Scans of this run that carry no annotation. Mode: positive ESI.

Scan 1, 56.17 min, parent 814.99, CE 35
mz,intensity
241.95,16
345.96,12
437.82,48
438.88,14
439.38,12
439.86,100
440.83,16
441.92,20
533.83,16
534.00,20

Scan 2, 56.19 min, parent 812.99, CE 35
mz,intensity
437.88,89
439.90,85
680.54,37
736.27,21
736.73,29
737.23,100
737.76,39
788.79,33
789.27,24
802.82,45

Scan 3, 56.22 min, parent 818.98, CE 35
mz,intensity
345.91,23
347.86,20
437.87,12
439.83,100
440.90,23
441.86,88
442.90,25
443.89,22
533.83,14
535.89,15

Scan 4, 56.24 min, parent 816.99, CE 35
mz,intensity
343.88,10
345.89,19
347.92,12
437.84,45
438.82,10
439.87,100
440.76,14
440.98,14
441.86,52
533.93,12

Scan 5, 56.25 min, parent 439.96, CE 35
mz,intensity
180.08,24
241.94,52
242.99,13
243.96,40
344.74,10
344.91,11
345.91,100
346.90,9
347.86,10
403.91,11

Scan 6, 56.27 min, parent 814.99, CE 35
mz,intensity
241.98,9
343.89,16
345.87,14
437.90,94
438.86,14
439.86,100
440.86,10
441.83,22
531.90,10
533.89,15

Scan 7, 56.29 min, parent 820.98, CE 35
mz,intensity
243.80,8
345.85,15
347.81,17
439.92,60
440.96,14
441.89,100
442.83,22
443.82,43
535.85,15
619.01,9

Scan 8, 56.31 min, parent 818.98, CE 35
mz,intensity
345.98,16
347.93,13
437.92,18
439.91,100
440.92,20
441.91,83
442.88,14
443.91,11
533.87,12
535.83,11

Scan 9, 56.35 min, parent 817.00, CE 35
mz,intensity
242.00,8
343.92,10
346.00,15
437.95,46
438.95,9
439.91,100
440.87,15
441.91,31
531.90,7
533.88,14

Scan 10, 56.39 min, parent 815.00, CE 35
mz,intensity
241.95,13
343.85,19
345.88,16
437.82,90
438.78,19
439.79,100
440.88,10
441.91,25
531.86,10
533.87,13

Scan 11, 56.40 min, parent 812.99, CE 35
mz,intensity
343.88,17
437.87,92
439.87,47
680.78,57
736.78,21
737.28,100
737.71,43
788.74,20
789.25,17
802.70,38

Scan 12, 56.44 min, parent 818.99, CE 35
mz,intensity
345.82,19
347.86,17
437.90,15
439.90,100
440.86,25
441.87,90
442.85,19
443.87,35
533.98,21
535.90,20

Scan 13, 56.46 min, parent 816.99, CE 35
mz,intensity
345.82,21
437.82,24
437.99,18
438.83,15
439.91,100
440.75,13
441.00,17
441.87,41
533.89,19
535.87,11

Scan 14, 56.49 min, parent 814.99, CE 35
mz,intensity
241.97,14
343.86,18
345.92,16
437.90,78
438.84,14
439.86,100
440.86,9
441.90,30
531.87,13
533.91,18

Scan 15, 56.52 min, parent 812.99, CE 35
mz,intensity
437.91,100
439.86,50
680.13,22
680.84,41
736.74,48
737.27,96
737.75,34
788.77,22
802.34,21
802.69,34

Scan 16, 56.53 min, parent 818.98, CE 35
mz,intensity
345.94,17
347.90,14
437.90,21
439.85,100
440.91,16
441.90,90
442.91,20
443.91,25
533.83,17
535.85,13

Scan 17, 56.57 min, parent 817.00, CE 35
mz,intensity
242.00,7
343.95,9
346.00,17
437.95,44
438.96,8
439.91,100
440.88,15
441.91,29
531.87,6
533.87,13

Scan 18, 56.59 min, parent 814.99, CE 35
mz,intensity
241.90,9
343.92,15
345.90,18
437.92,77
438.94,11
439.90,100
440.91,13
441.87,24
531.83,8
533.80,14

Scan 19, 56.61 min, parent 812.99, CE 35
mz,intensity
437.97,26
680.47,35
680.85,19
722.87,8
736.89,100
737.30,47
737.76,14
788.31,17
788.81,10
802.28,30

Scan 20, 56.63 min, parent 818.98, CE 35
mz,intensity
345.85,22
347.79,17
437.90,15
439.90,83
440.87,24
441.90,100
442.90,27
443.90,23
534.03,12
535.89,15

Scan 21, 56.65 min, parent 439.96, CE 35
mz,intensity
180.02,27
199.95,7
241.92,64
242.95,16
243.91,27
344.82,10
345.83,100
346.86,9
354.78,8
403.91,12

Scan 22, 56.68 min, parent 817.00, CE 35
mz,intensity
241.99,7
343.91,10
345.95,15
437.92,42
438.88,8
439.91,100
440.91,14
441.94,32
531.88,6
533.87,13

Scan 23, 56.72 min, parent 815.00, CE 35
mz,intensity
242.00,9
343.91,16
345.91,16
437.92,100
438.90,18
439.88,96
440.90,10
441.87,19
531.83,10
533.95,11

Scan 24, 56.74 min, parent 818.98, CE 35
mz,intensity
345.99,18
347.95,12
437.99,19
439.95,100
440.91,18
441.91,80
442.90,12
443.83,10
533.91,12
535.91,10

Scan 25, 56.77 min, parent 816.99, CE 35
mz,intensity
241.90,7
343.79,9
343.99,10
345.92,19
437.90,55
438.86,8
439.79,100
440.84,19
441.87,39
533.87,15

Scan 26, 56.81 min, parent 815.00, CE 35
mz,intensity
242.00,9
343.91,13
345.91,19
437.98,94
438.91,15
439.87,100
440.93,8
441.87,20
531.87,11
533.87,13

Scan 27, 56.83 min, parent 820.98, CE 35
mz,intensity
345.89,11
347.87,15
439.89,57
440.86,12
441.83,100
442.91,18
443.86,42
535.88,14
537.86,8
620.96,8

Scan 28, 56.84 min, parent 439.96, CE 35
mz,intensity
180.06,37
241.90,72
243.00,12
243.95,28
259.90,8
344.83,10
345.86,100
346.83,10
354.93,8
403.73,8

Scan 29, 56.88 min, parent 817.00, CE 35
mz,intensity
241.91,7
343.90,9
345.90,13
347.86,13
437.87,28
439.83,100
440.84,19
441.83,42
533.87,11
535.74,7

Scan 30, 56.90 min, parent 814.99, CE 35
mz,intensity
343.81,15
345.87,14
437.85,89
438.92,13
439.85,100
440.89,12
441.88,26
531.83,11
531.99,10
533.92,18

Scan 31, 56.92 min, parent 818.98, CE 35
mz,intensity
345.83,25
346.83,18
439.85,87
440.82,35
441.92,100
442.81,33
443.31,23
443.83,30
533.87,19
535.89,21

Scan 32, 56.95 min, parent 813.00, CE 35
mz,intensity
343.82,28
437.88,100
439.84,66
680.13,21
680.78,44
736.77,31
737.35,99
738.30,20
794.18,18
802.80,61

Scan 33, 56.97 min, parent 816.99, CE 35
mz,intensity
345.87,15
347.78,8
347.99,7
437.90,31
438.92,13
439.82,100
440.82,21
441.83,48
533.87,13
535.86,9

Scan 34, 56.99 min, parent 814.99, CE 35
mz,intensity
241.97,7
343.86,14
345.94,15
437.92,86
438.91,16
439.90,100
440.89,10
441.90,23
531.85,9
533.96,13

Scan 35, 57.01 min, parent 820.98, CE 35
mz,intensity
243.99,6
345.96,10
347.90,15
349.83,6
439.95,44
440.91,14
441.91,100
442.86,17
443.86,35
535.92,10

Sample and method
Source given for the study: Lotus japonicus
MS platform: LTQ-FT (Thermo Fisher Scientific)
Run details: organism: Lotus japonicus; ecotype: MG-20; tissue: leaf
Title: Metabolic profiling of flavonoids in Lotus japonicus
